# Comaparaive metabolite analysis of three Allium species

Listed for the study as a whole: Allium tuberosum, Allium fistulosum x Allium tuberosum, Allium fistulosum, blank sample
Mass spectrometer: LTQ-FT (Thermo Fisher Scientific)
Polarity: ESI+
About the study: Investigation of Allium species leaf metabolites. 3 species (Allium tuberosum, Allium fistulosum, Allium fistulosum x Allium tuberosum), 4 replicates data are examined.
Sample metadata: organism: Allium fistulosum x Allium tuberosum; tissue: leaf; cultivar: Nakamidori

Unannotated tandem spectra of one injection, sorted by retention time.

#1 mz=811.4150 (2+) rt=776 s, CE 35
308.233:0.03 665.765:0.08 666.524:0.08 680.098:0.47 680.914:0.09 722.379:0.09 723.076:0.07 727.688:0.07 736.600:1.00 737.501:0.22 788.149:0.18 789.143:0.06 792.734:0.03 793.336:0.05 794.096:0.04 801.351:0.03 802.042:0.04 994.418:0.04 1065.445:0.08 1066.483:0.03 1164.542:0.17 1165.571:0.10 1166.642:0.04 1221.578:0.06 1222.520:0.05

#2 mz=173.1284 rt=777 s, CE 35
85.097:0.04 115.154:0.04 117.056:0.06 127.109:0.15 131.968:1.00 142.970:0.09 145.092:0.28 149.927:0.04 153.163:0.27 154.998:0.31 156.128:0.07 163.867:0.09

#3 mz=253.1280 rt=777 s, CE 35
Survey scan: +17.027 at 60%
85.047:0.10 91.093:0.22 97.061:0.09 105.938:0.03 127.070:0.30 131.153:0.08 136.036:0.09 145.132:0.39 146.191:0.04 151.124:0.14 157.078:0.08 158.944:0.04 163.119:1.00 169.107:0.20 183.233:0.10 189.179:0.06 193.008:0.05 195.221:0.05 197.165:0.18 199.044:0.40 205.084:0.09 207.225:0.57 208.231:0.41 209.178:0.24 212.055:0.27 212.750:0.03 217.051:0.39 219.170:0.03 220.949:0.20 225.024:0.16 229.121:0.28 232.052:0.17 235.168:0.85 236.270:0.25 236.972:0.63 244.942:0.09

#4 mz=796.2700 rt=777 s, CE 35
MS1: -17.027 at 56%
287.224:0.47 346.772:0.15 359.379:0.14 364.236:0.08 379.401:0.47 392.140:0.51 396.815:0.59 419.115:0.11 428.661:0.51 437.678:0.40 460.354:0.17 518.067:0.18 570.649:0.44 592.483:0.34 619.974:0.12 626.343:1.00 628.376:0.64 632.727:0.32 668.157:0.30 708.137:0.38 742.480:0.45 759.218:0.96 760.695:0.66 777.890:0.14

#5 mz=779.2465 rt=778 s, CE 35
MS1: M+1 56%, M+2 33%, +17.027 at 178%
337.999:0.15 512.444:0.36 528.113:0.17 553.781:0.30 587.157:0.13 589.874:0.11 599.048:0.39 609.152:0.46 630.970:0.13 633.144:0.27 641.686:0.36 657.143:0.11 668.691:0.98 672.497:0.79 686.156:0.54 690.761:0.07 693.378:0.25 703.605:0.30 715.202:0.08 725.073:0.25 747.929:0.25 761.008:1.00

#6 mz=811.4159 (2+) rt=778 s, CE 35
665.800:0.09 666.655:0.08 680.064:0.48 681.070:0.07 722.404:0.06 723.070:0.09 727.894:0.05 736.570:1.00 737.463:0.18 788.178:0.15 789.119:0.03 793.161:0.07 794.062:0.06 801.652:0.06 994.432:0.04 1065.494:0.08 1066.442:0.04 1164.512:0.15 1165.498:0.09 1221.584:0.06 1222.647:0.05

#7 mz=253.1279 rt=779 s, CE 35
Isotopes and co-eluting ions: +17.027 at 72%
73.004:0.06 83.102:0.04 91.093:0.10 95.045:0.03 126.135:0.04 127.049:0.13 132.862:0.06 136.109:0.12 143.013:0.05 145.087:0.53 151.149:0.19 152.020:0.04 163.003:1.00 168.969:0.08 176.968:0.05 180.172:0.11 193.208:0.07 194.238:0.03 197.195:0.22 198.956:0.24 204.919:0.06 207.224:0.58 208.219:0.46 208.988:0.08 209.984:0.05 211.931:0.51 214.908:0.04 217.180:0.43 225.268:0.32 235.044:0.86 236.052:0.15 236.962:0.54 245.203:0.06

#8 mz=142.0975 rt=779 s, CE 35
97.941:1.00 113.986:0.08

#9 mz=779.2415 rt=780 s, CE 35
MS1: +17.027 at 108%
348.126:0.44 352.138:0.16 372.263:0.36 462.781:0.26 544.958:0.50 560.112:0.09 603.862:0.58 628.261:0.14 647.945:0.39 664.867:1.00 716.972:0.21 720.154:0.83 726.451:0.75 733.559:0.39 743.154:0.14 746.951:0.25 760.360:0.45

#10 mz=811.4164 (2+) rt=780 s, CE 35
308.233:0.03 456.201:0.05 538.299:0.03 666.030:0.17 667.089:0.03 671.936:0.03 680.105:0.75 680.987:0.16 722.650:0.22 723.530:0.04 727.712:0.05 728.393:0.04 736.322:0.79 737.034:1.00 737.999:0.08 788.156:0.30 789.197:0.05 792.946:0.06 793.671:0.13 801.776:0.12 802.511:0.03 994.388:0.06 1065.513:0.12 1066.496:0.07 1164.539:0.22 1165.554:0.19 1166.516:0.05 1221.558:0.09 1222.580:0.09

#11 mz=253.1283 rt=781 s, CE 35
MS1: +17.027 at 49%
84.951:0.08 90.997:0.14 127.146:0.10 133.078:0.03 136.109:0.16 145.063:0.38 151.112:0.09 157.147:0.07 162.914:1.00 169.161:0.07 175.031:0.03 193.197:0.04 197.068:0.12 199.070:0.29 207.111:0.38 208.239:0.25 209.092:0.04 212.125:0.09 216.968:0.32 221.084:0.11 225.137:0.11 229.926:0.04 235.144:0.44 236.021:0.11 236.937:0.15 244.075:0.05

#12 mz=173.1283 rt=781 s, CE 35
59.030:0.05 117.145:0.07 127.105:0.10 129.171:0.03 130.153:0.06 131.107:0.20 131.978:1.00 142.998:0.07 145.042:0.24 149.900:0.03 153.057:0.20 155.038:0.27 156.085:0.08 160.826:0.12 164.102:0.04

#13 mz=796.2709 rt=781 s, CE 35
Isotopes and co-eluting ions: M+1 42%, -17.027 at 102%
238.211:0.20 246.923:0.18 254.840:0.10 307.086:0.18 364.372:0.39 365.101:0.28 397.166:0.10 421.404:0.07 454.768:0.05 460.842:0.10 494.052:0.22 495.972:0.30 570.741:0.23 578.907:0.12 581.271:0.09 582.323:0.38 588.668:0.13 592.281:0.10 593.040:0.31 597.134:0.45 610.117:0.12 627.620:0.10 628.531:0.69 645.685:0.05 646.672:0.03 661.862:0.17 663.434:0.16 664.392:0.06 706.078:0.05 721.960:0.45 733.239:0.06 743.060:0.84 758.781:0.05 760.089:1.00 760.727:0.64

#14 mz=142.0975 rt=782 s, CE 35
97.986:1.00 113.943:0.08 124.074:0.03

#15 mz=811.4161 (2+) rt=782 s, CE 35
665.811:0.08 666.575:0.06 679.811:0.29 680.613:0.30 722.743:0.12 727.693:0.03 736.570:1.00 737.505:0.22 787.877:0.11 788.710:0.12 793.172:0.07 794.034:0.03 801.568:0.03 802.288:0.04 994.477:0.03 1065.516:0.08 1066.578:0.04 1164.499:0.18 1165.535:0.09 1166.584:0.03 1221.543:0.05 1222.527:0.04

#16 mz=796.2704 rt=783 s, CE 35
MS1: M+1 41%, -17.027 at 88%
255.004:0.16 261.065:0.23 265.115:0.23 289.016:0.08 307.165:0.06 324.761:0.03 343.321:0.04 361.015:0.09 364.772:0.63 401.956:0.05 436.761:0.27 438.474:0.12 454.758:0.19 472.195:0.04 490.186:0.16 496.045:0.45 568.355:0.15 570.343:0.29 593.211:0.06 608.353:0.07 627.132:0.12 628.613:0.88 645.210:0.12 661.536:0.08 681.594:0.40 715.215:0.06 730.677:0.35 733.623:0.03 742.753:0.27 750.110:0.20 759.490:0.20 760.369:1.00 763.884:0.12 765.520:0.07 777.435:0.38

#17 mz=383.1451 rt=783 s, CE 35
145.193:0.04 203.042:0.11 204.129:0.03 217.166:0.07 221.161:0.16 227.115:0.04 245.079:0.10 263.087:0.68 315.070:0.05 329.138:0.04 347.160:0.15 348.174:0.05 365.118:1.00

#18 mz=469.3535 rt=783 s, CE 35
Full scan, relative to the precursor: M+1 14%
234.013:0.05 251.284:0.05 279.983:0.06 282.248:0.07 289.157:0.10 307.028:1.00 307.999:0.24 314.744:0.22 321.010:0.11 333.075:0.10 334.050:0.07 335.161:0.18 336.143:0.19 337.132:0.14 340.019:0.98 341.670:0.06 351.007:0.42 353.048:0.08 361.255:0.05 365.027:0.10 379.020:0.12 387.181:0.06 394.174:0.28 409.133:0.05 422.864:0.21 424.312:0.09 425.203:0.07 433.114:0.20 433.952:0.05 437.111:0.05 439.265:0.05 440.922:0.17 451.006:0.87 453.057:0.11 453.964:0.35 461.183:0.11

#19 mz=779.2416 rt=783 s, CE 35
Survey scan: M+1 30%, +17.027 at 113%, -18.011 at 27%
261.171:0.09 346.161:0.16 393.306:0.09 425.304:0.28 468.920:0.13 520.246:0.16 521.948:0.08 580.297:0.16 589.285:0.21 612.714:0.37 614.910:0.17 616.780:0.28 619.203:0.08 628.805:0.06 637.931:0.52 647.086:1.00 681.232:0.10 697.196:0.36 715.016:0.11 732.777:0.33 734.165:0.07 734.897:0.06 760.369:0.61

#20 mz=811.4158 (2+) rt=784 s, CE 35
666.043:0.10 679.774:0.25 680.546:0.28 722.522:0.10 727.772:0.05 736.581:1.00 737.508:0.19 787.922:0.08 788.776:0.16 793.747:0.06 801.699:0.06 1065.507:0.07 1164.531:0.11 1165.560:0.10 1166.639:0.03 1221.511:0.05 1222.609:0.04

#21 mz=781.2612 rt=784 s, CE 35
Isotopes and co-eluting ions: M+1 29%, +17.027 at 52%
249.296:0.15 282.972:0.26 305.821:0.42 365.004:0.53 485.118:0.28 496.217:0.10 506.531:0.73 560.218:0.10 561.036:0.17 596.901:0.43 601.004:0.45 609.839:0.58 620.606:0.61 630.698:0.66 681.283:0.27 686.707:0.23 697.361:0.39 698.160:1.00 714.662:0.21 729.291:0.23 762.862:0.61

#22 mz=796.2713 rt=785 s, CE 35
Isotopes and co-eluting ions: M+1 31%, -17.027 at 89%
363.712:0.23 365.267:0.20 438.911:0.50 495.493:0.11 573.824:0.26 612.652:0.36 646.997:0.28 664.484:0.21 681.393:0.17 696.313:0.81 759.746:0.28 760.603:1.00 763.311:0.24

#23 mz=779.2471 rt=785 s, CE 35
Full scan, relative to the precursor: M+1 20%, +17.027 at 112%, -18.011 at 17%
348.083:0.41 540.738:0.80 580.779:0.56 587.108:0.32 617.133:0.12 661.225:0.20 683.047:0.54 714.333:0.33 720.212:0.08 732.669:0.12 734.955:0.11 742.296:0.17 761.054:1.00

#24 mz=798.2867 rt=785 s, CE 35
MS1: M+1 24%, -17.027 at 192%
323.073:0.09 341.169:0.30 401.139:0.27 417.238:0.17 456.814:0.38 464.303:0.28 479.903:0.31 591.109:0.19 607.958:1.00 630.987:0.14 640.188:0.15 648.701:0.24 734.210:0.21 762.595:0.18 780.068:0.52 788.901:0.13

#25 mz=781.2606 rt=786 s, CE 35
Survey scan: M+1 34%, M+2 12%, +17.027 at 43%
279.017:0.23 326.701:0.19 364.925:0.57 430.996:0.48 441.471:0.13 459.216:0.26 531.180:0.52 567.080:0.19 611.221:1.00 618.374:0.32 648.526:0.83 649.262:0.69 674.851:0.14 697.539:0.16 706.052:0.40 743.755:0.16 762.466:0.60 763.449:0.27

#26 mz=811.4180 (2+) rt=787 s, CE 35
666.122:0.13 679.785:0.26 680.500:0.29 722.610:0.14 727.667:0.04 736.584:1.00 737.547:0.14 788.154:0.17 788.964:0.05 793.133:0.06 794.067:0.04 801.703:0.06 994.557:0.04 1065.548:0.08 1164.532:0.17 1165.539:0.10 1166.598:0.03 1221.510:0.06 1222.527:0.04

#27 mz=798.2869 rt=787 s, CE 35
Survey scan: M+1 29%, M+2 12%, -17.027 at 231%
261.082:0.33 364.899:0.41 424.217:0.19 455.951:0.18 490.088:0.33 610.665:0.17 648.565:1.00 657.273:0.58 666.804:0.31 706.338:0.17 723.742:0.08 762.821:0.64 780.039:0.13

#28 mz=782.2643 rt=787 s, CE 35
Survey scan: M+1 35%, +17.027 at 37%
228.994:0.41 294.070:0.08 310.193:0.21 405.906:0.04 442.345:0.06 459.834:0.05 490.351:0.20 535.928:0.39 538.394:0.17 545.890:0.15 556.119:0.80 601.082:0.20 644.302:0.30 651.933:0.27 666.186:0.24 672.340:0.09 680.434:0.32 691.915:0.07 698.413:1.00 721.397:0.18 728.132:0.42 760.041:0.26 764.302:0.26

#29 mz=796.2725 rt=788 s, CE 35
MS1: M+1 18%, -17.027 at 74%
229.222:0.37 264.784:0.24 342.139:0.29 356.174:0.58 364.766:0.19 454.530:0.25 496.768:0.07 628.080:0.11 629.103:0.31 659.320:0.11 729.623:0.13 737.996:1.00 749.556:0.16 751.372:0.17 760.180:0.56 777.992:0.19

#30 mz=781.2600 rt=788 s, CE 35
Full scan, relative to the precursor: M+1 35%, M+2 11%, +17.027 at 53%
240.170:0.17 245.060:0.09 379.131:0.35 403.989:0.61 437.145:0.24 517.185:1.00 531.435:0.15 532.621:0.47 569.372:0.35 589.381:0.26 697.120:0.65 698.324:0.66 717.912:0.46 734.641:0.17 763.253:0.61
